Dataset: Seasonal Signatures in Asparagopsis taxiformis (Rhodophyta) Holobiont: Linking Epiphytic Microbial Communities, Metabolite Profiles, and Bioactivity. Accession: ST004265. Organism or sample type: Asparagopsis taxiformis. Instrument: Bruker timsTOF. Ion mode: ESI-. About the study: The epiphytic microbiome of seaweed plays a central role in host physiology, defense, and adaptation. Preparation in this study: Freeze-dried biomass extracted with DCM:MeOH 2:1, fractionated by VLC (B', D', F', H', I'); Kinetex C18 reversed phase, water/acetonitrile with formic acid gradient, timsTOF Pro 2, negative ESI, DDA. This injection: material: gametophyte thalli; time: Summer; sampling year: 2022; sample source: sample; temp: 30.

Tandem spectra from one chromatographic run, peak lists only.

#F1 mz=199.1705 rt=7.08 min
Peak,m/z,rel. int.
1,199.171,1000

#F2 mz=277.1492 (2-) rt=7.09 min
Peak,m/z,rel. int.
1,277.148,1000
2,457.337,78
3,458.338,46
4,499.968,46
5,274.183,44
6,471.967,41

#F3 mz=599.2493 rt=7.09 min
Peak,m/z,rel. int.
1,321.025,1000
2,228.980,913
3,423.181,730
4,303.017,565
5,246.993,548
6,361.020,435
7,183.000,322

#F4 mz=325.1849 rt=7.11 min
Peak,m/z,rel. int.
1,325.185,1000

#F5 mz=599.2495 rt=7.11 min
Peak,m/z,rel. int.
1,381.172,1000
2,423.179,765
3,246.989,748
4,228.978,613
5,204.976,479
6,182.998,386
7,303.020,353
8,126.905,344
9,305.015,319

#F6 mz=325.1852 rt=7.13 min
Peak,m/z,rel. int.
1,325.185,1000
2,198.031,101

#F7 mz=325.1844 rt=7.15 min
Peak,m/z,rel. int.
1,325.184,1000

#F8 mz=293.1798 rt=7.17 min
Peak,m/z,rel. int.
1,293.182,1000
2,221.155,465
3,220.146,460

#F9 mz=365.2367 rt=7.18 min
Peak,m/z,rel. int.
1,365.240,1000
2,305.200,172
3,267.373,159

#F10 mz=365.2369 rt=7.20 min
Peak,m/z,rel. int.
1,365.236,1000
2,305.196,76

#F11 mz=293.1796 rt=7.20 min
Peak,m/z,rel. int.
1,293.177,1000
2,221.156,831
3,188.940,358
4,220.143,264
5,236.105,239
6,126.901,229

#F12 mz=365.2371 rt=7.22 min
Peak,m/z,rel. int.
1,365.236,1000
2,219.086,41
3,126.905,38

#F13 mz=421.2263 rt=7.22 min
Peak,m/z,rel. int.
1,421.227,1000

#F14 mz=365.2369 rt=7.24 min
Peak,m/z,rel. int.
1,365.237,1000
2,347.232,90
3,305.198,73

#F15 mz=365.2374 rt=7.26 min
Peak,m/z,rel. int.
1,365.236,1000
2,305.199,99

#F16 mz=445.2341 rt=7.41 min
Peak,m/z,rel. int.
1,167.013,1000

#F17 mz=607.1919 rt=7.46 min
Peak,m/z,rel. int.
1,126.905,1000
2,429.340,55

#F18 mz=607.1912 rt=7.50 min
Peak,m/z,rel. int.
1,126.905,1000
2,429.339,53

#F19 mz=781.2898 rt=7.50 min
Peak,m/z,rel. int.
1,126.905,1000
2,127.001,69
3,720.331,49

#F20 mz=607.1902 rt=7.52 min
Peak,m/z,rel. int.
1,126.905,1000
2,311.259,116
3,299.048,73
4,479.281,49

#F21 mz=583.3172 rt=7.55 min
Peak,m/z,rel. int.
1,583.318,1000

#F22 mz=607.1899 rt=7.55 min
Peak,m/z,rel. int.
1,126.905,1000
2,299.044,54

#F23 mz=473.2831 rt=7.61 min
Peak,m/z,rel. int.
1,473.282,1000

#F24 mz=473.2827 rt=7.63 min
Peak,m/z,rel. int.
1,473.283,1000
2,218.907,261

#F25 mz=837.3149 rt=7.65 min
Peak,m/z,rel. int.
1,126.905,1000

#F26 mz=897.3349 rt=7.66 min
Peak,m/z,rel. int.
1,126.905,1000
2,837.313,89
3,838.325,55
4,184.864,37

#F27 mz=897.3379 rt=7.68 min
Peak,m/z,rel. int.
1,126.905,1000
2,837.316,60

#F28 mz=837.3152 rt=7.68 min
Peak,m/z,rel. int.
1,126.905,1000

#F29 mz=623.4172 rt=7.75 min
Peak,m/z,rel. int.
1,443.354,1000
2,179.057,247
3,444.356,201
4,119.035,146
5,161.045,107
6,180.062,86
7,113.024,79
8,126.904,75
9,443.315,51
10,101.025,50

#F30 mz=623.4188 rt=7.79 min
Peak,m/z,rel. int.
1,443.353,1000
2,179.056,400
3,444.357,272
4,119.036,219
5,131.031,123

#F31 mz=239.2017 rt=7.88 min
Peak,m/z,rel. int.
1,239.204,1000
2,221.069,540
3,223.049,526

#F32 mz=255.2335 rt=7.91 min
Peak,m/z,rel. int.
1,255.234,1000
2,154.947,198

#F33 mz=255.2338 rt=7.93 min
Peak,m/z,rel. int.
1,255.231,1000

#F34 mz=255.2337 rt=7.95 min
Peak,m/z,rel. int.
1,255.233,1000

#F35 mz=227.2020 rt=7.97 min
Peak,m/z,rel. int.
1,227.202,1000
2,122.966,183

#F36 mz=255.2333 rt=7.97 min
Peak,m/z,rel. int.
1,255.234,1000
2,129.077,156

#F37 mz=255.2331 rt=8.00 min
Peak,m/z,rel. int.
1,255.232,1000

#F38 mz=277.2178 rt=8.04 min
Peak,m/z,rel. int.
1,277.218,1000

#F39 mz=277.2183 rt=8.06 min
Peak,m/z,rel. int.
1,277.219,1000

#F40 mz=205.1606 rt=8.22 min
Peak,m/z,rel. int.
1,205.159,1000

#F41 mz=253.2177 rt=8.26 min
Peak,m/z,rel. int.
1,253.219,1000

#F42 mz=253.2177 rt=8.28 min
Peak,m/z,rel. int.
1,253.219,1000

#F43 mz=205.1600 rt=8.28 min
Peak,m/z,rel. int.
1,205.160,1000
2,189.127,31

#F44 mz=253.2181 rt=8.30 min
Peak,m/z,rel. int.
1,253.218,1000
2,253.203,126

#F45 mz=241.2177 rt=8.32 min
Peak,m/z,rel. int.
1,241.218,1000

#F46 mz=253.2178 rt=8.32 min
Peak,m/z,rel. int.
1,253.218,1000
2,222.695,53

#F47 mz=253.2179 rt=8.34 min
Peak,m/z,rel. int.
1,253.219,1000
2,253.350,58

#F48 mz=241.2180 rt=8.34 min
Peak,m/z,rel. int.
1,241.218,1000

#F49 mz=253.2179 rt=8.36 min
Peak,m/z,rel. int.
1,253.218,1000
2,235.207,38

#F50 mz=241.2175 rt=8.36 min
Peak,m/z,rel. int.
1,241.217,1000

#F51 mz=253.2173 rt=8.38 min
Peak,m/z,rel. int.
1,253.218,1000

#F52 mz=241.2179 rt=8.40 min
Peak,m/z,rel. int.
1,241.219,1000

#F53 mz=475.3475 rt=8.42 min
Peak,m/z,rel. int.
1,475.348,1000
2,473.384,144

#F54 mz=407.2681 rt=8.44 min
Peak,m/z,rel. int.
1,389.255,1000
2,407.264,344
3,390.260,273
4,220.094,64

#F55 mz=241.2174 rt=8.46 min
Peak,m/z,rel. int.
1,241.218,1000
2,222.071,80

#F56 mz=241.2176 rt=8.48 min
Peak,m/z,rel. int.
1,241.218,1000
2,153.125,47

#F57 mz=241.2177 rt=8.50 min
Peak,m/z,rel. int.
1,241.217,1000
2,123.662,28

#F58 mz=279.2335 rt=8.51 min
Peak,m/z,rel. int.
1,279.233,1000

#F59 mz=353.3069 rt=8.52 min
Peak,m/z,rel. int.
1,353.309,1000

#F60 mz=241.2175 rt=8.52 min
Peak,m/z,rel. int.
1,241.217,1000

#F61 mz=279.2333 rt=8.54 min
Peak,m/z,rel. int.
1,279.233,1000
2,261.221,16

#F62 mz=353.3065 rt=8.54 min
Peak,m/z,rel. int.
1,353.307,1000
2,335.292,120

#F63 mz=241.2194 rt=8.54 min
Peak,m/z,rel. int.
1,241.218,1000

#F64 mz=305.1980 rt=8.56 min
Peak,m/z,rel. int.
1,219.088,1000
2,305.200,689
3,289.166,591
4,220.088,297

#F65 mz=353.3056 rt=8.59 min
Peak,m/z,rel. int.
1,353.306,1000
2,162.097,164

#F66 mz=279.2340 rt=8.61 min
Peak,m/z,rel. int.
1,279.233,1000

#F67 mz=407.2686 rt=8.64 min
Peak,m/z,rel. int.
1,389.255,1000
2,390.254,344
3,407.264,264
4,391.254,123
5,152.967,70

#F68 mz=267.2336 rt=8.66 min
Peak,m/z,rel. int.
1,267.233,1000

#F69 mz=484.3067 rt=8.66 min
Peak,m/z,rel. int.
1,312.292,1000

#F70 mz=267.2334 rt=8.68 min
Peak,m/z,rel. int.
1,267.231,1000

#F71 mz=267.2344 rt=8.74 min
Peak,m/z,rel. int.
1,267.234,1000

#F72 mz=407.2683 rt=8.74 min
Peak,m/z,rel. int.
1,389.255,1000
2,407.265,514
3,390.262,308
4,391.250,55

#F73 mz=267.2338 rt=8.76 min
Peak,m/z,rel. int.
1,267.232,1000

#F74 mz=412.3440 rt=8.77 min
Peak,m/z,rel. int.
1,339.255,1000

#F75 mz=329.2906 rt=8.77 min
Peak,m/z,rel. int.
1,329.288,1000
2,311.279,119
3,313.258,96
4,256.198,33

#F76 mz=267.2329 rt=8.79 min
Peak,m/z,rel. int.
1,267.234,1000

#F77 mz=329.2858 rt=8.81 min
Peak,m/z,rel. int.
1,329.288,1000
2,311.277,138
3,313.257,100
4,313.274,25
5,103.021,23

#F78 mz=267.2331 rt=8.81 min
Peak,m/z,rel. int.
1,267.233,1000

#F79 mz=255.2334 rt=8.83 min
Peak,m/z,rel. int.
1,255.233,1000
2,176.899,121

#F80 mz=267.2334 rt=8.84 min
Peak,m/z,rel. int.
1,267.233,1000

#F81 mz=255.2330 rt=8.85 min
Peak,m/z,rel. int.
1,255.233,1000

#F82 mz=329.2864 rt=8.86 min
Peak,m/z,rel. int.
1,329.289,1000
2,311.277,109
3,313.260,73
4,314.260,39
5,312.281,26

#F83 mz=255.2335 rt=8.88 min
Peak,m/z,rel. int.
1,255.233,1000

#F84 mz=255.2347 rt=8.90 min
Peak,m/z,rel. int.
1,255.232,1000

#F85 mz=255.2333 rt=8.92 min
Peak,m/z,rel. int.
1,255.233,1000
2,154.948,31

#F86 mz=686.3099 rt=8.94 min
Peak,m/z,rel. int.
1,126.905,1000
2,559.362,824
3,375.787,588

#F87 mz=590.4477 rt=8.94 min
Peak,m/z,rel. int.
1,590.448,1000
2,255.233,257
3,126.906,221

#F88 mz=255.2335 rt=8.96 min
Peak,m/z,rel. int.
1,255.233,1000

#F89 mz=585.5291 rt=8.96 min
Peak,m/z,rel. int.
1,255.234,1000
2,256.237,176
3,257.240,33

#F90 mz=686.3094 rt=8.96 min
Peak,m/z,rel. int.
1,126.906,1000
2,312.293,493
3,639.683,290

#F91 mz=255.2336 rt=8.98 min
Peak,m/z,rel. int.
1,255.234,1000
2,237.225,8

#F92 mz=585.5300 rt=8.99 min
Peak,m/z,rel. int.
1,255.234,1000
2,256.236,155

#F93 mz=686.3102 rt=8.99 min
Peak,m/z,rel. int.
1,126.906,1000

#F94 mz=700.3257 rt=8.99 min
Peak,m/z,rel. int.
1,312.290,1000
2,641.565,393
3,476.277,292
4,126.906,191

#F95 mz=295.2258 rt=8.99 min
Peak,m/z,rel. int.
1,255.237,1000
2,222.157,896
3,221.155,812

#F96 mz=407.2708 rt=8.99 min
Peak,m/z,rel. int.
1,389.257,1000
2,390.255,500
3,407.267,392

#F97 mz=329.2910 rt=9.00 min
Peak,m/z,rel. int.
1,329.289,1000
2,311.279,132
3,313.258,60
4,312.280,36
5,250.844,28
6,314.265,27
7,295.244,26

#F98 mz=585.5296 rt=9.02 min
Peak,m/z,rel. int.
1,255.233,1000
2,256.238,176

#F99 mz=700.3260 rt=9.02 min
Peak,m/z,rel. int.
1,312.291,1000
2,641.566,512
3,476.281,282
4,642.576,254
5,641.586,230
6,126.905,222
7,436.268,210
8,456.270,210
9,552.533,169
10,540.278,149

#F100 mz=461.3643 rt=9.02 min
Peak,m/z,rel. int.
1,461.364,1000
